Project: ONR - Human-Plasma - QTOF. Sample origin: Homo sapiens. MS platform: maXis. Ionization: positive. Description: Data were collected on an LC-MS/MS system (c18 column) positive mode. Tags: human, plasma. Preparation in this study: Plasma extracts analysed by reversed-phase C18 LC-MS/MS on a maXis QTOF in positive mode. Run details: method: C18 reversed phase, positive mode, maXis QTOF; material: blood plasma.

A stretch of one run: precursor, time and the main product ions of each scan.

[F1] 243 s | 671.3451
671.3421:100 623.0386:5 622.0284:4 613.3374:3

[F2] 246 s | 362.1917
362.1943:100

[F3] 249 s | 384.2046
384.2041:100 89.0608:7

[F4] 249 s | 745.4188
745.4198:100 705.9777:2 743.3544:2 129.0523:2 743.3231:2

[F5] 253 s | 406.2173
406.2171:100 246.1862:16 403.7115:6 89.0583:5 133.0846:4
337.1972:3

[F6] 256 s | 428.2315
428.2299:100 425.2195:4 425.7259:4 89.0610:2 133.0864:2
262.1235:2 251.0816:1

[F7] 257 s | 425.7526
313.2025:100 423.2523:90 89.0581:74

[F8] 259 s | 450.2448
450.2430:100 447.7345:4 447.2405:3 425.2219:2 133.0857:2
89.0603:2 448.2318:1 332.8980:1 434.2547:1 251.0850:1

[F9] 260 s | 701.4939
701.4960:100 644.0073:14 135.0015:3 699.3426:3 454.9212:2

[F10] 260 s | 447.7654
177.1155:100

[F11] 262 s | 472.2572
472.2559:100 89.0611:5 469.2451:4 290.2116:3 470.2516:2
133.0906:2 111.0424:2 469.7483:2 140.0667:1 177.1113:1
90.9771:1

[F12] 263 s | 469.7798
89.0591:100 133.0879:50 140.0685:49

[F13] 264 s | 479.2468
479.2450:100 133.0892:7 350.2332:7 450.2486:5 195.0913:5
203.0736:5

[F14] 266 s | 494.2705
494.2691:100 332.2191:6 133.0850:5 492.2940:5 318.2078:3
350.2335:3 491.2631:3 166.0923:3 465.2723:3 333.0604:3
385.0538:3

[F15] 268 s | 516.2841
516.2825:100 513.2718:3 133.0890:2 514.3061:1 513.7789:1
89.0621:1 514.2736:1 177.1097:1 144.0783:1 513.1705:1

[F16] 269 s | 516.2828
516.2817:100 89.0619:4 513.7636:3 513.2676:3

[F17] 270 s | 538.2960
538.2957:100 89.0617:2 133.0847:2 535.7823:1 166.0901:1
363.2504:1 535.2767:1 536.2959:1 221.1386:1 144.0782:1
147.0657:1

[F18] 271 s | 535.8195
177.1109:100 363.2479:77 144.0760:72 534.2634:71 89.0597:61
359.1061:48

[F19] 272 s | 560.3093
560.3093:100 133.0836:2 177.1092:1 387.2147:1 557.3094:1
210.1193:1 389.2283:1 558.2960:1 557.8076:1 89.0623:1
220.9345:1 388.2158:1

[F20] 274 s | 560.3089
560.3095:100 133.0852:6 387.2142:6 557.3054:5 89.0601:4

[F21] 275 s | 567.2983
567.2997:100 133.0848:13 177.1109:10 538.2943:7 144.0776:6

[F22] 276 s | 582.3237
582.3228:100 89.0609:7 133.0863:3

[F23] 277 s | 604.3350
604.3358:100 133.0867:4 601.8345:2 89.0603:2 80.9480:2
166.0890:2 144.0752:1 262.9207:1

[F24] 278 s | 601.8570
299.1379:100 177.1130:69 103.0386:45 600.2883:37 124.0807:37
144.0757:36

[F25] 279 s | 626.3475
623.0316:100 626.3494:72 624.0340:27 541.0095:12 559.0175:5
477.9967:4 542.0096:4 622.0228:4 478.9932:3 394.9684:3
540.0095:3 456.9995:2 393.9703:2 476.9962:2

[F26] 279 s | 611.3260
611.3276:100 89.0596:11 133.0880:11 159.1140:7 177.1113:5

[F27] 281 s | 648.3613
648.3625:100 166.0910:3 133.0840:2 177.1155:2 646.3546:2
644.8476:2 645.8505:2

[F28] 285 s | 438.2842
438.2882:100 274.2185:56 275.2206:16 292.2279:14 293.2301:5
272.2006:5

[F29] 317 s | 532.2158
445.1562:100 154.9332:60 136.9222:44 427.1463:40 446.1574:35
213.9712:32 195.9583:28 172.9430:25 359.2557:22 177.9496:19
409.1375:19 164.9202:17 414.2997:16 365.1989:14 428.1471:13
347.1870:12 486.1791:10 190.9528:10

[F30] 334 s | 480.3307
480.3334:100 316.2643:80 317.2686:14 136.9205:5 334.2766:5
288.2668:5

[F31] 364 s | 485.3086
485.3070:100 483.2859:27 189.1204:5

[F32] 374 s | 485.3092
485.3087:100 483.2919:14 107.0829:3

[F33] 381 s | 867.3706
453.1680:100 454.1696:21 455.1685:11 437.1952:5 456.1685:2
438.1971:2

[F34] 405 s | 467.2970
467.2976:100 465.2828:16 369.1962:4

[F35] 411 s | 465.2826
465.2833:100 463.2665:37 373.2204:14

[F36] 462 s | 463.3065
463.3025:100 165.0919:30 345.2350:6 199.0941:5 461.3267:5

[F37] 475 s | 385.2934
385.2919:100 297.2771:11

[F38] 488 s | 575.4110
575.4127:100 317.2085:7 573.4025:3

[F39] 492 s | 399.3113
399.3093:100 311.2961:46 343.2222:18 312.3004:9 283.2648:6
123.0440:5 125.0939:5

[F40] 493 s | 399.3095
399.3078:100 311.2976:69 343.2212:24 312.3004:19 344.2247:8
95.0849:7 80.9490:6 379.3155:5

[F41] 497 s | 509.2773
509.2813:100 339.2492:15 507.3622:9 453.2180:9 507.3154:5
454.2147:4

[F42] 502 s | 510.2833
510.2811:100 453.2209:22 339.2494:12 454.2240:9 507.3309:7

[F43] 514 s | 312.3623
312.3639:100 268.3065:4

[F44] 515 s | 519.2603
519.2624:100 343.2220:18 345.2403:18 517.4003:6 363.1694:5
517.3655:5 441.3345:4

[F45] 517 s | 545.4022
545.4027:100 343.2201:5

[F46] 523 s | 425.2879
425.2882:100 107.0880:4

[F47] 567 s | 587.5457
299.1406:100 587.5482:28 300.1418:17 184.8925:9 80.9487:6

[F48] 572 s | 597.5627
597.5641:100 579.5521:8 184.8882:7 345.2884:7 242.8489:6
123.0429:6 580.5528:6 595.2767:6 181.0845:5 269.1423:5

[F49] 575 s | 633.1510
633.1503:100 299.0661:3 356.0756:3 357.0667:2 223.0640:2
355.0746:2 287.0125:2 225.0434:1 359.0254:1 360.0250:1
283.2594:1 358.0705:1 301.0574:1 631.4471:1 285.0056:1
286.0135:1 73.0473:1 284.8119:1

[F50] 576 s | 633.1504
633.1519:100 357.0656:5 631.4493:4 299.0612:4 223.0619:4
195.1057:4 207.0973:3 431.0841:3 361.0302:3

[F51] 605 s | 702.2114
355.0710:100 359.0288:47 299.0603:40 223.0627:36 356.0700:36
429.0895:34 357.0693:25 371.1046:24 285.0104:23 341.0182:21
225.0423:18 267.0008:18 281.0536:15 297.0845:13 167.0541:11
301.0619:11 224.0666:10 149.0471:10

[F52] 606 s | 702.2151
355.0701:100 359.0252:49 223.0638:40 356.0715:29 299.0659:23
429.0916:22 285.0060:21 357.0670:20 184.8947:19 371.1076:19
297.0846:18 430.0891:18 281.0505:16 341.0173:16 286.0081:16
225.0450:15 80.9482:15 447.1156:13

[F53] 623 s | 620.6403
540.0075:100 477.9900:36 558.0184:27 393.9713:23 455.9875:19
475.9951:18 413.9776:17 415.9739:11 331.9545:11 541.0090:10
351.9608:7 289.9434:7 457.9866:6 125.9916:5 478.9849:4
395.9632:4 411.9803:4 287.9509:4

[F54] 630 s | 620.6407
540.0063:100 477.9904:43 558.0166:30 475.9942:23 455.9891:20
393.9690:18 331.9534:14 415.9738:14 413.9785:12 541.0074:11
351.9619:9 125.9925:7 457.9873:6 289.9449:6 290.9305:6
333.9510:5 352.9453:5 559.0213:5

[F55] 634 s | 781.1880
781.1869:100 355.0716:8 356.0713:6 357.0688:5 223.0630:4
300.0718:3 361.0247:3 371.0992:3 359.0329:2 417.0262:2
225.0546:2 80.9511:2 301.0586:2 445.1298:2 360.0269:2
429.0888:2 283.0532:2 373.0984:2

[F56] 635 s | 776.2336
355.0701:100 371.1031:56 223.0667:50 356.0737:47 299.0611:41
359.0305:39 357.0674:24 285.0138:20 429.0929:17 360.0283:17
341.0164:16 281.0526:16 225.0467:14 373.0974:13 266.9996:13
301.0640:13 430.0959:13 284.8137:12

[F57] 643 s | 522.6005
522.5976:100 190.9018:14 519.3453:7

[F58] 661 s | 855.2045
855.2073:100 355.0708:20 356.0720:19 357.0686:18 299.0613:9
371.1017:8 431.0951:7 223.0642:7 190.9010:6 373.0970:6
429.0861:5 359.0271:5 361.0291:5 300.0680:5 358.0698:4
224.0608:4 372.1026:3 286.0066:3

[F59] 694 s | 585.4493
585.4484:100 223.0982:9 64.9791:8 181.0860:8 123.0438:8
90.9763:7 583.2843:7 80.9488:7 529.3837:7 107.9675:6
237.1116:6 583.3791:6 283.1158:6 209.0794:6 239.1290:6
295.1568:5 255.1210:5 137.0577:5

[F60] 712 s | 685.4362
685.4355:100 123.0422:1

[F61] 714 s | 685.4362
685.4363:100 685.3145:1

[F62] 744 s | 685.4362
685.4355:100 195.0997:9 226.9479:7 683.4384:6 158.9643:6
323.1468:6 683.6248:6 205.0434:5 132.9891:5 683.4949:5
163.0742:5 216.9238:5 197.0829:4 683.3596:4 123.0409:3

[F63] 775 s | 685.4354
685.4389:100 123.0418:9 243.9425:8 226.9514:8 107.9660:6
181.0801:5 255.1151:5 197.0797:5 683.4411:5 683.3677:4

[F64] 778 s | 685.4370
685.4343:100 175.0334:13 683.4374:8 209.0775:8 158.9619:7
683.3230:6 237.1075:6 216.9251:6 255.1187:6 683.6194:6
251.1252:6 311.1433:5 149.0248:5

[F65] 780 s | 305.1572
305.1568:100 303.1419:13 249.1109:6 167.9934:4 168.9977:4

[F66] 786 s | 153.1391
153.1382:100 96.0821:11 109.0777:5 111.0892:5 151.1272:3
95.0627:3 124.0901:2
